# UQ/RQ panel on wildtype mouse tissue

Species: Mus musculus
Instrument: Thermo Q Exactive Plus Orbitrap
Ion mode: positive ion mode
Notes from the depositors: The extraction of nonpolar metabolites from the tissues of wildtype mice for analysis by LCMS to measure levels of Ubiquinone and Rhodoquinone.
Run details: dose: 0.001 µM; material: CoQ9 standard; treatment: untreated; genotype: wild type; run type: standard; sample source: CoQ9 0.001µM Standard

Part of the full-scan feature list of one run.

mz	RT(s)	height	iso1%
948.7	283	2.4e4	-
605.4	283	2.1e4	-
606.4	283	2.0e4	-
756.5	283	1.5e4	-
853.7	283	1.5e4	-
662.7	283	1.3e4	-
776.6	283	5.2e4	58
814.6	283	4.3e4	-
841.6	283	3.1e4	-
796.5	283	2.6e4	70
790.6	283	2.6e4	-
852.4	283	2.2e4	-
824.5	283	2.0e4	-
957.7	283	1.7e4	-
857.3	283	1.6e4	-
637.5	283	1.4e4	-
861.6	284	4.8e4	73
828.7	284	3.3e4	-
690.6	284	2.6e4	54
749.5	284	2.2e4	-
633.6	284	2.1e4	-
798.6	284	2.0e4	-
747.5	284	1.7e4	-
936.7	285	6.3e4	-
632.6	285	5.7e4	47
613.6	285	4.8e4	-
734.6	285	3.5e4	61
899.7	285	3.1e4	-
780.6	285	2.7e4	-
809.6	285	2.6e4	-
675.5	285	2.1e4	-
672.5	285	1.9e4	-
699.4	285	1.2e4	-
850.7	285	2.1e4	-
760.2	285	2.1e4	65
655.4	285	1.7e4	58
831.6	285	1.2e4	-
962.7	285	1.1e4	-
742.6	285	1.1e4	-
930.7	286	4.4e4	-
605.5	286	3.0e4	23
600.6	286	2.4e4	-
714.5	286	2.2e4	-
757.6	286	1.1e4	-
658.6	287	4.2e4	44
624.6	287	3.1e4	42
834.6	287	2.4e4	-
844.7	287	2.3e4	-
849.6	287	1.9e4	-
784.6	287	1.7e4	-
695.6	287	1.4e4	-
730.5	287	1.4e4	-
650.6	287	1.2e4	-
722.7	287	1.2e4	-
820.7	287	1.0e4	-
682.8	287	1.0e4	-
690.6	287	5.6e4	-
628.5	287	2.8e4	-
735.5	287	2.8e4	-
850.7	287	2.3e4	51
611.6	287	2.2e4	-
716.6	287	2.0e4	-
756.6	287	1.4e4	-
965.7	287	1.2e4	-
778.7	287	1.2e4	-
609.6	287	1.1e4	-
684.6	287	1.1e4	-
719.5	288	4.1e4	53
748.7	288	4.0e4	-
714.6	288	3.7e4	51
646.6	288	2.3e4	-
632.7	288	1.4e4	-
656.5	288	1.2e4	-
697.6	288	1.1e4	-
862.7	288	1.1e4	-
694.5	288	1.1e4	-
636.5	288	1.1e4	-
640.5	288	9.3e3	-
671.5	289	2.8e4	-
774.7	289	1.5e4	-
834.7	289	1.3e4	-
685.6	289	9.2e3	-
614.7	290	3.2e4	-
619.5	290	2.7e4	38
888.8	290	1.8e4	-
854.7	290	1.0e4	-
720.6	290	9.1e3	-
624.6	290	3.7e4	-
704.6	290	3.5e4	68
616.5	290	2.7e4	-
651.5	290	2.4e4	47
848.7	290	2.4e4	-
806.7	290	2.2e4	-
745.6	290	1.2e4	-
771.6	291	7.1e4	57
672.6	291	2.8e4	53
972.8	291	2.8e4	72
636.6	291	1.6e4	59
764.7	291	1.5e4	-
846.7	291	1.2e4	-
